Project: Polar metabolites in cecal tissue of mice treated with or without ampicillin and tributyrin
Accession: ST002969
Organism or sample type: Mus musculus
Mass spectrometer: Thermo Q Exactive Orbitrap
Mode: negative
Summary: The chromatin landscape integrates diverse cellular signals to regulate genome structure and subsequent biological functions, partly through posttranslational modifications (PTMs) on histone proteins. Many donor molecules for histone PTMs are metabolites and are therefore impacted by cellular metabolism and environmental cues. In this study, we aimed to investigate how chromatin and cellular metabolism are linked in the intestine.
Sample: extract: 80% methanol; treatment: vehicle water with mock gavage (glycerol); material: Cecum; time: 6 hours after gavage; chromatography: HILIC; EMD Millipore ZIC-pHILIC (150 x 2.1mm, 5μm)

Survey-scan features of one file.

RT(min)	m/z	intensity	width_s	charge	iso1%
17.80	313.004	4.8e4	21	-	-
17.80	92.026	4.2e4	14	-	-
17.84	118.999	2.4e5	23	-	-
17.84	225.008	5.8e4	19	-	-
17.84	192.023	5.7e4	40	-	-
17.87	165.040	4.7e5	29	1	6
17.87	282.029	5.9e4	17	-	-
17.87	59.014	4.9e4	6	-	-
17.90	120.994	8.7e4	17	-	-
17.91	546.076	7.8e4	17	2	42
17.91	554.063	5.2e4	17	2	41
17.93	101.025	2.0e5	25	-	-
17.93	289.068	1.9e5	19	-	-
17.93	271.057	1.4e5	15	1	12
17.93	73.001	1.2e5	14	-	-
17.93	149.009	6.2e4	21	-	-
17.94	643.118	7.3e4	15	1	28
17.96	128.010	4.0e5	8	-	-
17.96	165.019	2.3e5	76	1	11
17.96	170.991	2.1e5	23	-	-
17.96	136.007	8.8e4	17	-	-
18.00	164.957	2.3e5	46	-	-
18.00	207.992	1.3e5	14	-	-
18.00	116.929	7.6e4	46	-	-
18.00	130.984	4.9e4	76	-	-
18.03	146.046	4.4e5	21	-	-
18.03	103.999	1.7e5	26	-	-
18.03	190.036	1.3e5	15	-	-
18.03	217.980	7.0e4	17	-	-
18.06	205.035	1.5e5	17	1	10
18.09	243.018	1.1e5	19	-	-
18.09	338.066	9.2e4	13	-	-
18.09	178.978	8.0e4	107	-	-
18.13	168.981	2.9e5	15	-	-
18.13	307.060	5.7e4	15	-	-
18.13	709.122	1.8e5	11	1	25
18.13	769.060	1.2e5	9	1	29
18.13	731.105	1.0e5	9	1	26
18.13	655.111	5.1e4	11	1	21
18.16	166.975	1.2e5	11	-	-
18.16	107.036	8.0e4	9	-	-
18.16	236.023	7.9e4	13	-	-
18.16	747.078	2.2e5	13	1	27
18.16	588.075	1.8e5	15	1	19
18.16	456.136	9.6e4	13	1	15
18.16	807.015	6.5e4	13	-	-
18.16	695.049	5.5e4	13	1	20
18.19	132.057	4.4e4	7	-	-
18.19	671.083	2.3e5	11	1	27
18.19	709.039	1.1e5	15	1	29
18.22	275.088	7.8e4	11	-	-
18.22	785.033	1.4e5	13	1	30
18.22	610.114	1.2e5	11	-	-
18.25	261.073	1.1e5	7	-	-
18.25	822.989	8.1e4	11	1	29
18.25	736.045	5.7e4	11	1	58
18.25	756.023	5.6e4	7	-	-
18.25	755.023	5.3e4	9	-	-
18.25	698.049	4.5e4	9	2	65
18.28	306.067	2.0e5	15	2	27
18.28	306.076	1.4e5	15	1	16
18.28	272.089	7.5e4	17	-	-
18.28	304.061	4.5e4	17	-	-
18.28	706.035	1.2e5	9	2	52
18.28	667.063	6.6e4	17	-	-
18.28	860.945	6.0e4	9	1	42
18.28	668.061	5.5e4	17	1	60
18.28	774.002	5.1e4	7	1	60
18.28	687.557	4.9e4	11	1	66
18.28	728.013	4.8e4	15	-	-
18.28	717.026	4.4e4	9	1	72
18.31	129.019	4.1e5	18	1	5
18.31	101.025	1.9e5	130	-	-
18.31	239.140	4.8e4	97	-	-
18.31	808.974	1.0e5	15	1	49
18.31	469.204	7.8e4	9	1	21
18.31	725.514	6.5e4	11	1	65
18.31	793.973	5.4e4	7	1	68
18.31	482.961	4.7e4	15	-	-
18.31	743.990	4.3e4	9	1	75
18.34	85.030	1.6e5	19	-	-
18.34	293.176	4.5e4	34	-	-
18.34	762.970	5.9e4	13	1	32
18.37	170.021	9.5e4	13	-	-
18.37	107.036	4.5e4	13	-	-
18.38	689.055	2.2e5	17	1	30
18.40	343.025	3.5e5	9	-	-
18.40	324.047	2.8e5	11	2	23
18.40	109.041	1.6e5	84	-	-
18.40	73.000	9.3e4	15	-	-
18.40	342.017	7.8e4	9	-	-
18.40	344.023	7.1e4	9	-	-
18.40	343.526	6.1e4	9	-	-
18.40	325.045	4.3e4	11	-	-
18.41	592.080	1.1e5	13	1	23
18.43	145.014	8.8e4	48	-	-
18.46	98.956	1.5e5	15	-	-
18.47	442.017	5.5e4	19	1	15
18.53	180.921	1.8e5	15	-	-
18.53	302.839	9.4e4	15	-	-
18.56	82.041	3.6e5	155	1	6
18.59	126.031	2.1e5	125	-	-
18.59	129.007	5.3e4	21	-	-
18.59	118.931	5.2e4	27	-	-
18.60	520.772	6.6e4	21	-	-
18.60	572.707	6.3e4	23	-	-
18.63	350.833	3.6e5	17	-	-
18.63	180.931	1.6e5	31	-	-
18.63	119.035	4.4e4	40	-	-
18.63	518.756	1.5e5	21	1	7
18.63	602.718	1.1e5	21	1	8
18.63	686.679	6.1e4	21	-	-
18.66	268.887	4.2e5	19	-	-
18.66	322.838	2.5e5	17	-	-
18.66	212.921	1.8e5	19	-	-
18.66	103.040	1.6e5	185	-	-
18.66	131.083	1.5e5	25	-	-
18.66	296.882	1.5e5	21	-	-
18.66	352.849	1.3e5	21	-	-
18.66	352.831	1.1e5	19	-	-
18.66	282.866	1.0e5	21	-	-
18.66	270.885	8.7e4	21	-	-
18.66	324.836	8.2e4	17	-	-
18.66	380.843	4.4e4	14	-	-
18.66	366.828	4.4e4	21	-	-
18.67	488.746	1.4e5	21	-	-
18.67	490.761	1.1e5	21	1	5
18.67	460.751	7.8e4	21	-	-
18.67	458.735	7.0e4	21	1	6
18.67	490.744	5.5e4	21	1	8
18.67	504.741	5.4e4	19	-	-
18.67	574.723	4.8e4	23	-	-
18.67	542.696	4.7e4	21	-	-
18.69	139.976	2.5e5	31	-	-
18.69	72.970	2.3e5	31	-	-
18.69	236.861	2.3e5	21	-	-
18.69	111.009	1.9e5	21	-	-
18.69	320.822	1.4e5	17	-	-
18.69	184.926	1.2e5	23	-	-
18.69	154.915	8.1e4	27	-	-
18.69	198.905	6.4e4	25	-	-
18.69	97.984	5.6e4	33	-	-
18.69	146.953	4.9e4	27	-	-
18.69	200.921	4.8e4	19	-	-
18.69	125.979	4.8e4	31	-	-
18.69	312.937	4.3e4	15	-	-
18.69	404.784	4.3e4	14	-	-
18.72	160.949	1.8e5	29	-	-
18.72	182.910	1.5e5	19	-	-
18.72	94.981	7.8e4	42	-	-
18.72	131.961	5.0e4	21	-	-
18.72	118.958	4.8e4	21	-	-
18.72	128.912	4.5e4	17	-	-
18.76	502.782	7.9e4	12	1	6
18.76	472.772	7.5e4	12	1	6
18.76	586.744	5.8e4	12	1	7
18.76	442.761	5.2e4	12	-	-
18.79	306.864	2.5e5	10	-	-
18.79	304.848	9.6e4	12	-	-
18.79	336.875	8.7e4	14	-	-
18.79	175.025	7.2e4	14	-	-
18.79	166.054	6.4e4	40	-	-
18.79	474.787	6.6e4	12	1	6
18.79	444.777	5.3e4	12	-	-
18.82	252.913	2.6e5	13	-	-
18.82	334.859	2.2e5	14	-	-
18.82	220.887	1.3e5	13	-	-
18.82	280.908	1.3e5	12	-	-
18.82	336.857	4.9e4	10	-	-
18.83	456.798	7.6e4	12	-	-
18.83	486.808	7.1e4	12	1	9
18.83	458.813	6.7e4	10	-	-
18.83	570.770	5.2e4	10	-	-
18.85	222.903	3.5e5	13	-	-
18.85	138.942	1.0e5	17	-	-
18.85	320.901	1.0e5	15	-	-
18.85	288.875	9.8e4	13	-	-
18.85	224.901	5.3e4	15	-	-
18.86	554.796	6.4e4	10	-	-
18.88	84.009	4.3e5	648	-	-
18.88	318.885	3.0e5	12	-	-
18.88	196.947	2.2e5	13	-	-
18.88	290.890	2.0e5	12	-	-
18.88	168.952	1.7e5	19	-	-
18.88	166.936	1.6e5	15	-	-
18.88	184.947	6.5e4	17	-	-
18.88	348.896	6.0e4	13	-	-
18.88	182.931	6.0e4	12	-	-
18.88	254.911	4.7e4	12	-	-
18.88	320.883	4.4e4	10	-	-
18.88	135.031	4.4e4	33	-	-
18.88	402.846	4.3e4	10	-	-
18.89	440.824	8.6e4	12	1	5
18.89	470.834	8.6e4	12	1	8
18.89	538.822	7.9e4	10	1	8
18.89	442.839	7.9e4	12	-	-
18.89	510.827	4.8e4	10	-	-
18.89	508.811	4.6e4	10	-	-
18.89	480.816	4.2e4	10	-	-
18.89	478.801	4.2e4	10	-	-
18.92	206.929	4.5e5	15	-	-
18.92	264.934	3.5e5	13	-	-
18.92	236.939	3.2e5	15	-	-
18.92	204.913	2.0e5	13	-	-
18.92	358.878	7.1e4	12	-	-
18.92	356.862	6.5e4	10	-	-
18.92	386.872	5.4e4	12	-	-
18.92	59.014	4.6e4	102	-	-
18.92	454.861	1.0e5	13	1	9
18.92	456.876	6.0e4	13	-	-
18.92	484.871	5.7e4	13	-	-
18.92	606.809	5.3e4	12	-	-
18.95	302.911	4.2e5	15	-	-
18.95	304.927	2.1e5	13	-	-
18.95	332.922	1.6e5	13	-	-
18.95	73.002	1.1e5	10	-	-
18.95	400.909	7.0e4	13	-	-
18.95	522.848	1.1e5	12	1	7
18.95	590.835	9.2e4	10	1	8
18.95	494.853	7.1e4	12	-	-
18.95	492.837	6.6e4	12	1	6
18.95	464.842	6.4e4	12	-	-
18.95	462.827	5.3e4	12	1	6
18.95	562.841	5.1e4	12	1	14
18.95	560.825	4.9e4	10	-	-
18.95	532.830	4.5e4	12	-	-
18.95	530.814	4.3e4	12	-	-
18.98	274.916	3.2e5	15	-	-
18.98	272.901	1.8e5	13	-	-
18.98	370.899	1.2e5	15	-	-
18.98	312.893	8.3e4	10	-	-
18.98	144.975	6.5e4	36	-	-
18.99	438.886	1.4e5	12	1	9
18.99	658.823	4.3e4	12	1	11
19.01	73.001	3.0e5	25	-	-
19.01	112.946	1.5e5	15	-	-
19.01	342.904	1.2e5	15	-	-
19.01	68.996	7.7e4	13	-	-
19.01	104.954	4.2e4	15	-	-
19.02	506.874	1.8e5	13	1	8
19.02	574.861	1.6e5	13	1	9
19.02	478.879	1.2e5	13	1	8
19.02	468.897	1.2e5	15	1	8
19.02	476.863	1.1e5	13	1	7
19.02	448.868	1.0e5	13	1	7
19.02	446.853	9.7e4	13	1	6
19.02	440.902	9.3e4	15	1	7
19.02	546.867	9.3e4	13	-	-
19.02	544.851	8.5e4	13	1	8
19.02	642.849	8.5e4	15	1	11
19.02	516.856	7.2e4	13	-	-
19.02	536.884	7.1e4	13	1	9
19.02	612.838	5.4e4	13	-	-
19.02	614.855	5.3e4	15	-	-
19.04	80.012	3.3e5	31	-	-
19.04	106.041	1.8e5	6	-	-
19.04	113.024	1.5e5	33	-	-
19.04	340.888	1.3e5	15	-	-
19.04	219.953	1.1e5	25	-	-
19.04	372.914	7.0e4	15	-	-
19.05	514.840	6.7e4	13	1	8
19.05	582.828	5.1e4	13	1	14
19.05	584.844	4.7e4	15	-	-
19.05	486.845	4.7e4	13	-	-
19.05	508.890	4.5e4	13	-	-
19.05	710.837	4.3e4	13	-	-
19.08	82.041	3.8e5	21	-	-
19.08	384.935	2.1e5	19	-	-
19.08	102.957	1.3e5	27	-	-
19.08	254.926	9.9e4	25	-	-
19.08	153.982	9.2e4	25	-	-
19.08	184.968	6.3e4	15	-	-
19.11	392.902	1.3e5	17	-	-
19.11	422.912	1.1e5	17	-	-
19.11	68.996	8.3e4	15	-	-
19.11	424.928	7.5e4	15	-	-
19.11	232.944	5.0e4	21	-	-
19.11	226.966	4.7e4	27	-	-
19.11	452.923	3.7e5	17	1	8
19.11	462.905	2.9e5	17	1	8
19.11	460.889	2.6e5	17	1	8
19.11	520.910	2.2e5	17	1	9
19.11	530.893	2.0e5	19	1	9
19.11	528.877	1.9e5	19	1	10
19.11	500.882	1.6e5	17	1	7
19.11	498.866	1.4e5	17	-	-
19.11	566.854	1.1e5	25	-	-
19.11	468.856	6.7e4	15	-	-
19.14	354.925	4.2e5	17	-	-
19.14	326.930	3.9e5	19	-	-
19.14	162.960	2.7e5	19	-	-
19.14	356.940	2.2e5	19	-	-
19.14	230.530	2.2e5	13	2	14
19.14	168.973	2.1e5	27	-	-
19.14	394.917	1.1e5	15	-	-
19.14	157.012	9.1e4	29	-	-
19.14	294.904	6.7e4	21	-	-
19.14	124.983	6.0e4	25	-	-
19.14	117.056	4.7e4	622	-	-
19.15	490.900	4.6e5	17	1	8
19.15	558.887	3.4e5	17	1	10
19.15	626.875	1.8e5	27	1	10
19.15	492.916	1.3e5	17	1	9
19.15	596.865	1.1e5	27	1	16
19.15	598.880	1.0e5	23	1	11
19.15	462.067	9.8e4	17	1	17
19.15	470.871	9.3e4	15	1	7
19.15	568.870	9.0e4	19	1	10
19.15	694.863	9.0e4	29	1	12
19.15	484.049	6.4e4	15	1	17
19.15	538.859	6.4e4	19	-	-
19.15	536.843	6.3e4	23	1	22
19.15	588.898	5.2e4	19	1	13
19.15	666.868	4.9e4	29	-	-
19.15	762.850	4.6e4	31	-	-
19.15	636.857	4.3e4	29	-	-
19.17	324.914	3.9e5	17	-	-
19.17	150.962	3.8e5	25	-	-
19.17	188.939	3.5e5	19	-	-
19.17	122.968	3.4e5	25	-	-
19.17	128.981	2.7e5	31	-	-
19.17	296.919	2.4e5	17	-	-
19.17	228.932	2.1e5	15	-	-
19.17	213.086	1.7e5	21	-	-
19.17	364.907	1.3e5	15	-	-
19.17	166.957	9.2e4	23	-	-
19.17	140.978	8.7e4	25	-	-
19.17	206.950	7.3e4	23	-	-
19.17	220.954	6.1e4	19	-	-
19.17	362.891	5.7e4	19	-	-
19.17	334.896	5.5e4	13	-	-
19.17	250.965	5.2e4	13	-	-
19.18	664.852	6.1e4	29	1	20
19.18	634.841	5.6e4	31	-	-
19.18	606.847	4.3e4	29	1	8
19.20	130.087	5.1e4	29	-	-
19.21	604.831	4.7e4	31	-	-
19.30	73.002	2.1e5	13	-	-
19.40	112.947	4.5e4	10	-	-
19.46	73.002	8.0e4	8	-	-
19.56	131.083	1.0e5	27	-	-
19.56	92.007	4.4e4	259	-	-
19.62	129.019	1.6e5	29	-	-
19.62	241.092	1.4e5	25	1	9
19.62	183.113	7.6e4	23	-	-
19.62	85.030	6.0e4	24	-	-
19.65	170.021	1.1e5	313	-	-
19.65	73.001	7.9e4	10	-	-
19.66	579.028	7.4e4	16	1	17
19.69	147.030	7.8e4	23	-	-
19.72	254.926	8.4e4	131	-	-
19.72	73.002	6.9e4	8	-	-
19.75	133.014	9.6e4	83	-	-
19.75	386.033	6.9e4	18	-	-
19.75	323.146	5.0e4	28	-	-
19.79	94.981	1.1e5	31	-	-
19.88	103.999	1.2e5	39	-	-
19.92	78.959	2.5e5	222	-	-
19.92	234.924	5.0e4	166	-	-
19.95	124.007	6.3e4	71	-	-
19.95	240.871	6.0e4	26	-	-
19.95	234.872	4.2e4	22	-	-
19.98	238.870	4.3e4	24	-	-
20.02	106.041	1.7e5	14	1	7
20.02	83.025	1.5e5	116	-	-
20.02	73.002	7.8e4	8	-	-
20.02	107.036	5.8e4	14	-	-
20.05	112.052	2.2e5	20	-	-
20.05	88.041	1.1e5	176	-	-
20.08	109.041	1.8e5	85	1	6
20.08	197.009	5.7e4	22	-	-
20.08	270.900	5.4e4	123	-	-
20.15	112.023	8.8e4	242	-	-
20.15	232.944	4.7e4	218	-	-
20.18	111.009	5.1e4	59	-	-
20.21	73.001	7.9e4	12	-	-
20.25	164.960	1.3e5	20	-	-
20.25	107.036	8.2e4	12	-	-
20.28	106.041	2.1e5	14	1	7
20.38	112.052	2.2e5	14	-	-
20.48	126.031	1.8e5	38	1	7
20.48	101.025	1.6e5	24	-	-
20.51	112.052	2.1e5	18	-	-
20.61	117.929	2.0e5	107	-	-
20.64	73.002	7.3e4	12	-	-
20.64	134.895	6.5e4	95	-	-
20.68	118.927	6.0e4	101	-	-
20.71	164.957	2.5e5	276	-	-
20.81	94.981	1.2e5	262	1	9
20.81	195.906	9.5e4	107	-	-
20.81	143.916	9.3e4	101	-	-
20.84	101.025	1.6e5	8	-	-
20.97	126.031	1.7e5	42	-	-
20.97	73.002	4.6e4	8	-	-
20.97	111.009	4.3e4	12	-	-
21.07	73.001	7.6e4	44	-	-
21.27	106.041	2.2e5	16	-	-
21.34	98.025	9.2e4	107	-	-
21.40	165.019	1.5e5	449	-	-
21.40	60.009	7.4e4	223	-	-
